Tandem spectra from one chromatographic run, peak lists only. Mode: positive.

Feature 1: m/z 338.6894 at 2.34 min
m/e, rel. int.
129.1065, 999
84.0865, 474
215.1426, 466
120.0853, 461
110.0755, 400
84.0500, 353
131.0862, 308
159.0820, 290
130.0907, 263
144.0706, 245
86.1017, 242
147.1172, 223
102.0608, 217
136.0799, 207

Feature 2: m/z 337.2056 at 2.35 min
m/e, rel. int.
129.1066, 999
215.1424, 541
120.0859, 326
110.0756, 310
84.0861, 269
147.1160, 262
131.0862, 259
130.0909, 256
70.0718, 243
136.0803, 216
86.1010, 157
159.0813, 118
159.1193, 108
230.1521, 101

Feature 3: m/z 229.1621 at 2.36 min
m/e, rel. int.
116.0752, 999
86.1020, 833
70.0713, 327
69.0759, 72
84.0871, 70
110.0769, 69
72.0873, 55
117.0789, 53
175.1232, 48
130.0914, 41
87.1045, 30
128.1116, 27
129.1060, 22
147.1163, 21

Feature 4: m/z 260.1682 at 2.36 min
m/e, rel. int.
132.1061, 999
86.1021, 899
143.1225, 560
189.1270, 338
120.0858, 313
170.0637, 234
84.0497, 233
159.0962, 225
84.0861, 202
144.0862, 163
130.0899, 162
110.0759, 124
129.1081, 119
158.0960, 113

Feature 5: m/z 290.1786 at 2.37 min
m/e, rel. int.
132.1066, 999
162.0592, 898
143.1226, 861
86.1022, 799
189.1271, 415
131.0861, 402
74.0669, 392
84.0866, 270
159.0807, 264
175.1227, 247
130.0903, 229
110.0776, 223
72.0873, 199
136.0775, 182

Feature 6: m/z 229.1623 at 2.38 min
m/e, rel. int.
116.0755, 999
86.1021, 711
70.0713, 344
69.0763, 76
84.0863, 60
110.0762, 49
117.0785, 46
87.1049, 45
130.0923, 36
120.0849, 29
72.0866, 29
147.1164, 20
175.1222, 19
71.0739, 16

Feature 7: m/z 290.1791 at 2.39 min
m/e, rel. int.
132.1062, 999
162.0589, 884
143.1223, 878
86.1018, 867
131.0862, 420
74.0662, 385
189.1270, 315
175.1210, 224
72.0875, 217
242.0161, 211
110.0756, 199
129.1070, 195
113.0756, 180
147.1169, 173

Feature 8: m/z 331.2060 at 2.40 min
m/e, rel. int.
86.1020, 999
132.1069, 693
155.0863, 629
159.0951, 447
183.0798, 370
84.0506, 350
102.0604, 341
173.0951, 318
166.0539, 315
186.1286, 307
129.0708, 302
129.1055, 291
242.1532, 281
197.1328, 280

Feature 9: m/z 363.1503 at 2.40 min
m/e, rel. int.
304.0957, 999
278.1161, 368
260.1064, 249
110.0761, 161
305.0983, 159
86.0397, 136
86.1019, 101
120.0858, 97
147.1174, 84
84.0499, 75
111.0614, 73
130.0900, 72
84.0865, 65
150.0600, 62

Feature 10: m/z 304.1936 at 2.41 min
m/e, rel. int.
145.1010, 999
100.0806, 566
132.1059, 489
86.1017, 482
74.0656, 381
125.0649, 301
110.0733, 264
129.1072, 231
85.0338, 230
101.0760, 211
84.0863, 201
203.1422, 174
72.0860, 173
173.0965, 155

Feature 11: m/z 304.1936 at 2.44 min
m/e, rel. int.
145.1017, 999
86.1017, 596
100.0804, 474
132.1072, 468
74.0661, 322
129.1063, 287
110.0755, 242
125.0647, 231
72.0867, 206
85.0336, 196
84.0867, 190
101.0765, 173
147.1176, 157
203.1434, 119

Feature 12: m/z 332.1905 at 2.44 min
m/e, rel. int.
102.0602, 999
173.0955, 909
86.1020, 799
159.0961, 534
155.0860, 479
130.0906, 433
132.1069, 429
197.1323, 308
84.0494, 297
243.1362, 268
132.0855, 245
144.0843, 227
129.1075, 205
72.0865, 200

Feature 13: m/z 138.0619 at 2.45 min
m/e, rel. int.
138.0594, 999
96.0498, 288
79.0460, 279
78.0393, 237
108.0497, 182
124.0441, 123
80.0528, 29

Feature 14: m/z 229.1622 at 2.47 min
m/e, rel. int.
116.0753, 999
86.1018, 688
72.0868, 388
70.0714, 343
84.0861, 58
69.0760, 47
130.0912, 33
132.1062, 31
117.0789, 26
87.1052, 24
110.0750, 21
129.1056, 20
71.0752, 15
147.1185, 15

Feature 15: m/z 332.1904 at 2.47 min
m/e, rel. int.
130.0908, 999
173.0967, 890
102.0599, 827
86.1020, 709
132.1059, 513
155.0859, 442
175.1123, 299
84.0503, 274
197.1321, 257
243.1393, 254
185.1694, 206
72.0870, 196
233.1534, 181
157.1022, 175

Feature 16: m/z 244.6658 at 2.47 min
m/e, rel. int.
84.0869, 999
130.0907, 595
86.1025, 568
175.1236, 333
147.1182, 310
84.0505, 294
129.1068, 253
72.0872, 235
110.0752, 178
102.0608, 168
70.0714, 164
215.1458, 162
158.0967, 117
197.1323, 116

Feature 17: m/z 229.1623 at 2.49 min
m/e, rel. int.
116.0754, 999
86.1019, 661
72.0871, 417
70.0715, 326
84.0863, 58
69.0758, 57
117.0783, 47
130.0912, 33
132.1060, 31
87.1048, 24
147.1172, 22
120.0867, 18
110.0753, 18
129.1065, 16

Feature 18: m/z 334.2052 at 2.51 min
m/e, rel. int.
130.0912, 999
86.1019, 607
102.0600, 555
173.0962, 451
132.1059, 423
175.1121, 399
155.0859, 249
84.0504, 221
233.1528, 201
74.0661, 190
157.1019, 176
197.1332, 176
112.0804, 168
110.0760, 151

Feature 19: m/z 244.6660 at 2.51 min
m/e, rel. int.
84.0862, 999
86.1024, 876
130.0912, 701
175.1242, 566
147.1166, 372
129.1068, 361
84.0497, 348
72.0864, 337
70.0715, 319
110.0766, 236
158.0976, 205
116.0755, 189
144.0861, 182
156.0831, 173

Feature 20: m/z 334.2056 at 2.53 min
m/e, rel. int.
130.0907, 999
102.0596, 584
173.0959, 500
132.1066, 412
175.1118, 385
86.1020, 345
155.0860, 275
84.0501, 257
197.1317, 171
233.1529, 165
243.1381, 147
112.0808, 145
74.0661, 140
157.1008, 136

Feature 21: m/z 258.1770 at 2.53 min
m/e, rel. int.
175.1228, 999
183.1172, 991
86.1018, 988
138.0964, 739
158.0968, 507
110.0756, 465
84.0499, 457
120.0853, 452
182.1328, 412
116.0756, 354
70.0716, 350
72.0867, 324
84.0866, 296
130.0984, 295

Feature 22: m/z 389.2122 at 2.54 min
m/e, rel. int.
84.0504, 999
132.1062, 993
102.0599, 992
212.1065, 868
86.1019, 827
167.0845, 760
129.0704, 746
243.1376, 690
197.1320, 658
195.0798, 570
187.0768, 533
159.0823, 515
231.1006, 431
129.1061, 420

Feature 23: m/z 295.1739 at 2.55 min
m/e, rel. int.
86.1020, 999
136.0801, 501
120.0858, 309
165.0584, 236
130.0908, 226
147.1168, 197
84.0866, 185
129.1074, 116
110.0764, 106
182.0854, 106
137.0652, 100
206.1212, 87
156.0797, 84
69.0764, 81

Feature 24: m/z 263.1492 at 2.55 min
m/e, rel. int.
86.1017, 999
137.0644, 637
70.0718, 515
110.0763, 404
120.0856, 383
170.0638, 299
84.0854, 258
136.0803, 250
130.0905, 232
84.0505, 214
132.0863, 211
159.0951, 203
72.0868, 171
144.0845, 161

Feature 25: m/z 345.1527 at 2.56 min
m/e, rel. int.
136.0803, 999
86.1015, 206
110.0762, 186
70.0713, 144
229.1582, 141
130.0911, 140
239.1432, 136
147.1196, 134
129.1071, 132
119.0538, 123
309.1454, 101
84.0856, 99
175.1235, 90
120.0854, 88

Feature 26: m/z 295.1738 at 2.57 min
m/e, rel. int.
86.1020, 999
136.0803, 477
120.0857, 216
165.0589, 203
130.0909, 111
84.0867, 103
147.1176, 92
182.0851, 92
123.0485, 91
110.0768, 90
129.1070, 84
166.0907, 84
119.0537, 57
69.0764, 54

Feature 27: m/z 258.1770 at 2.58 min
m/e, rel. int.
86.1021, 999
183.1167, 825
175.1239, 658
138.0957, 610
84.0501, 484
158.0965, 453
182.1320, 386
72.0870, 354
70.0711, 338
116.0759, 323
110.0760, 312
155.1228, 257
84.0866, 222
130.0924, 215

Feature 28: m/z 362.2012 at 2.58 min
m/e, rel. int.
203.1066, 999
140.0748, 745
197.1333, 325
132.1071, 315
86.1017, 307
185.0972, 300
243.1383, 297
102.0606, 265
158.0863, 251
84.0506, 200
231.1033, 187
74.0665, 168
168.0696, 161
159.0813, 154

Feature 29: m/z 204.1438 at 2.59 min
m/e, rel. int.
120.0856, 999
132.0486, 804
178.0539, 650
103.0594, 450
84.0865, 334
86.1018, 167
130.0913, 143
105.0500, 117
160.0432, 112
91.0593, 91
93.0750, 67
104.0589, 60
118.0705, 53
147.1195, 42

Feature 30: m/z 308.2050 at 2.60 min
m/e, rel. int.
137.1117, 999
264.2102, 617
221.1685, 405
266.1895, 321
262.1950, 164
220.1850, 118
265.2125, 101
138.1148, 87
86.1018, 82
222.1989, 82
130.0907, 72
110.0753, 71
84.0863, 68
222.1716, 63

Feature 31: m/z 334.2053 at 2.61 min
m/e, rel. int.
130.0912, 999
175.1127, 306
86.1019, 282
132.1059, 245
173.0957, 186
233.1532, 184
102.0603, 176
74.0658, 174
157.1010, 151
112.0808, 136
136.0803, 128
187.1476, 128
120.0861, 114
84.0505, 112

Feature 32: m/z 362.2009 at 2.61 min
m/e, rel. int.
203.1060, 999
140.0753, 740
243.1371, 373
86.1024, 334
185.0954, 316
132.1057, 298
102.0604, 274
197.1327, 271
158.0860, 257
84.0503, 225
168.0690, 177
141.0710, 154
231.1018, 151
74.0657, 133

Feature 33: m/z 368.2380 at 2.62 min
m/e, rel. int.
110.0762, 999
209.1434, 649
164.1223, 425
162.0598, 202
237.1376, 156
136.0798, 129
159.1176, 103
138.0710, 82
210.1460, 65
86.1017, 62
120.0857, 56
129.1068, 56
192.1167, 54
182.0860, 47

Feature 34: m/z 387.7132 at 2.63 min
m/e, rel. int.
244.1693, 999
102.0597, 575
86.1020, 549
132.1061, 516
84.0499, 475
159.0807, 472
147.1167, 379
167.0858, 318
141.0696, 301
129.1070, 274
243.1389, 269
187.0747, 268
201.1272, 262
197.1314, 249

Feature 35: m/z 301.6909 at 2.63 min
m/e, rel. int.
86.1015, 999
110.0758, 677
130.0919, 674
84.0859, 636
175.1232, 508
229.1585, 477
70.0716, 476
173.1324, 422
129.1076, 396
116.0751, 390
72.0868, 336
84.0495, 333
136.0696, 325
147.1180, 292

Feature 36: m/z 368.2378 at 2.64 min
m/e, rel. int.
110.0761, 999
209.1432, 589
164.1224, 420
162.0587, 400
159.1166, 269
136.0800, 184
237.1383, 146
182.0855, 103
120.0852, 99
138.0704, 90
165.0593, 78
72.0870, 71
86.1014, 70
84.0865, 69

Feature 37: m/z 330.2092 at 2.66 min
m/e, rel. int.
217.1220, 999
110.0760, 879
282.1848, 662
86.1021, 515
70.0715, 464
328.1877, 285
84.0872, 270
152.0763, 233
173.0967, 227
198.0808, 209
130.0904, 206
72.0865, 205
253.0967, 205
229.1582, 189

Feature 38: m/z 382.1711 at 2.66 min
m/e, rel. int.
120.0856, 999
189.0910, 902
173.1336, 543
166.0899, 541
126.0597, 503
136.0801, 440
171.0804, 398
144.0694, 316
102.0599, 285
182.0842, 249
154.0535, 248
217.0849, 234
110.0768, 188
86.1012, 169

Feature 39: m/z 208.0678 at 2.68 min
m/e, rel. int.
162.0594, 999
144.0489, 239
134.0646, 164
116.0542, 121
163.0620, 61
148.0439, 44
145.0523, 18
106.0704, 15
117.0589, 14
135.0679, 13
92.0548, 12
89.0439, 12
107.0540, 10

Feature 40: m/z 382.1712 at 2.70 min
m/e, rel. int.
120.0854, 999
189.0912, 825
136.0804, 546
166.0907, 524
171.0811, 348
126.0595, 334
182.0859, 270
154.0538, 259
173.1333, 245
144.0694, 192
102.0608, 186
84.0502, 185
162.0596, 180
86.1020, 178

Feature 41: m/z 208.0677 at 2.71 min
m/e, rel. int.
162.0593, 999
144.0488, 258
134.0645, 167
116.0541, 129
148.0436, 78
163.0625, 66
145.0523, 19
92.0545, 19
106.0700, 15
135.0678, 12
117.0587, 12
89.0439, 11
107.0543, 11

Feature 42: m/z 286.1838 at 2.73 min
m/e, rel. int.
127.0909, 999
70.0716, 941
110.0763, 748
181.0537, 636
225.0795, 541
86.1014, 426
147.1178, 419
84.0867, 384
229.1587, 343
155.0854, 270
130.0923, 266
175.1217, 245
72.0874, 223
116.0743, 217

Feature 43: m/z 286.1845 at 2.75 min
m/e, rel. int.
70.0717, 999
127.0908, 611
86.1014, 533
110.0746, 495
147.1168, 350
229.1568, 314
214.0993, 307
130.0924, 281
129.1074, 278
155.0852, 268
84.0865, 247
282.0338, 138
130.0708, 132
225.0787, 114

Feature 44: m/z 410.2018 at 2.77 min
m/e, rel. int.
162.0592, 999
208.0647, 337
201.1281, 287
182.0858, 279
136.0804, 260
247.1108, 162
293.1154, 160
190.0540, 153
120.0865, 143
72.0869, 115
165.0592, 103
102.0591, 101
84.0496, 84
166.0904, 76

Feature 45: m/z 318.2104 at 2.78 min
m/e, rel. int.
86.1016, 999
173.1319, 269
157.0809, 174
72.0866, 171
219.1389, 164
120.0850, 157
118.0915, 136
128.1117, 132
229.1562, 131
84.0854, 130
130.0912, 129
129.1066, 127
110.0767, 126
136.0802, 123

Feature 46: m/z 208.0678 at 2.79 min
m/e, rel. int.
162.0594, 999
144.0491, 276
134.0647, 171
116.0542, 141
148.0439, 86
163.0624, 66
92.0549, 24
145.0522, 20
106.0700, 14
89.0440, 13
135.0677, 13
107.0541, 12
117.0584, 12

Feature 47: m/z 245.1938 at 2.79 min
m/e, rel. int.
86.1018, 999
162.0596, 796
85.0348, 155
238.0423, 129
120.0862, 120
210.0481, 118
144.0490, 111
220.0306, 106
134.0645, 105
69.0763, 102
84.0852, 90
228.0568, 81
202.0226, 77
116.0554, 75

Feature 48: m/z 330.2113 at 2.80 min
m/e, rel. int.
162.0594, 999
229.1586, 393
282.0320, 392
264.0217, 154
256.0512, 149
70.0713, 148
238.0430, 123
163.0631, 104
220.0305, 93
210.0472, 80
171.1177, 77
254.0374, 71
300.0419, 67
202.0217, 64

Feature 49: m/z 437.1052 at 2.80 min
m/e, rel. int.
230.0459, 999
162.0592, 275
282.0315, 131
231.0482, 119
208.0635, 56
264.0216, 48
120.0852, 36
190.0535, 35
163.0622, 34
175.1233, 31
435.2753, 28
158.0989, 27
231.1168, 24
86.1022, 24

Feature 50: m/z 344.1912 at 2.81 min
m/e, rel. int.
229.1583, 999
70.0716, 907
185.0960, 777
86.1015, 477
110.0758, 285
187.0415, 274
178.0750, 270
155.0859, 252
247.1174, 238
200.1440, 208
213.0907, 205
267.1374, 203
125.0738, 202
309.1496, 195

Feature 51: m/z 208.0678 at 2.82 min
m/e, rel. int.
162.0593, 999
144.0491, 284
134.0646, 179
116.0542, 149
148.0437, 87
163.0624, 65
92.0548, 27
145.0522, 19
106.0701, 15
89.0443, 14
135.0675, 12
117.0579, 12
107.0538, 12

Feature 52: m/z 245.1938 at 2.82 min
m/e, rel. int.
86.1019, 999
162.0597, 407
84.0872, 117
238.0419, 94
69.0769, 89
210.0471, 69
87.1058, 66
144.0468, 59
130.0919, 56
228.0580, 47
220.0311, 45
147.1170, 43
134.0642, 43
155.1229, 39

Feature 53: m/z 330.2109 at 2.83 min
m/e, rel. int.
162.0593, 999
282.0318, 350
229.1585, 308
264.0218, 152
238.0418, 149
70.0712, 136
256.0535, 113
163.0627, 97
171.1164, 92
187.1487, 92
202.0219, 85
300.0423, 84
220.0295, 75
210.0467, 75

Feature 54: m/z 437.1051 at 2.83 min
m/e, rel. int.
230.0459, 999
162.0593, 390
282.0319, 215
264.0211, 121
231.0482, 120
110.0764, 102
190.0540, 100
120.0855, 98
208.0631, 88
231.1124, 84
136.0806, 83
86.1023, 81
158.1004, 66
244.1684, 52

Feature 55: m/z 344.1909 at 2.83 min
m/e, rel. int.
86.1021, 999
110.0760, 502
70.0715, 430
229.1573, 396
185.0968, 360
155.1220, 318
130.0916, 288
72.0880, 251
141.1071, 242
183.1161, 233
129.1066, 229
84.0869, 226
147.1160, 210
200.1428, 200

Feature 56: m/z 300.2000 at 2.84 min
m/e, rel. int.
70.0714, 999
86.1019, 900
141.1069, 794
110.0761, 370
120.0844, 320
129.1063, 258
84.0867, 248
130.0900, 245
147.1169, 209
157.1388, 198
116.0753, 164
132.1061, 158
175.1228, 154
169.1011, 134

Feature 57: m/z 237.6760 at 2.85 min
m/e, rel. int.
86.1018, 999
130.0913, 738
84.0863, 691
187.1480, 386
147.1164, 360
110.0769, 298
120.0852, 277
162.0597, 206
129.1072, 179
142.1275, 178
70.0717, 107
164.0211, 105
156.0819, 98
133.0576, 97

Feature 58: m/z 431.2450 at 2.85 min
m/e, rel. int.
110.0759, 999
120.0852, 878
217.1225, 663
229.1582, 609
86.1022, 561
136.0803, 553
187.1474, 454
162.0595, 438
70.0712, 355
273.1382, 347
129.1069, 342
147.1170, 282
72.0870, 265
143.1219, 260

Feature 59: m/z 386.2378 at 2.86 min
m/e, rel. int.
110.0760, 999
340.2261, 779
156.0813, 474
229.1590, 316
86.1020, 177
136.0802, 163
143.1228, 153
341.2271, 151
70.0712, 150
159.0946, 132
129.1066, 131
187.1465, 130
120.0847, 119
147.1183, 106

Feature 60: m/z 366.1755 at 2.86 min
m/e, rel. int.
120.0854, 999
110.0761, 687
102.0599, 579
136.0804, 451
166.0909, 410
173.0961, 385
130.0906, 357
100.0808, 295
175.1221, 285
147.1170, 273
84.0873, 249
236.1322, 227
72.0873, 221
166.0632, 218

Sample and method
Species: Mus musculus
MS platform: impact
Treatment: uninfected control
Material: feces
Extract: 50% methanol
Method: LC-MS C18 positive ESI, maXis Impact
Infection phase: post
Health: healthy
Time: day 24 post-infection
Latitude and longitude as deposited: 32.84 N, 117.26 W
Repository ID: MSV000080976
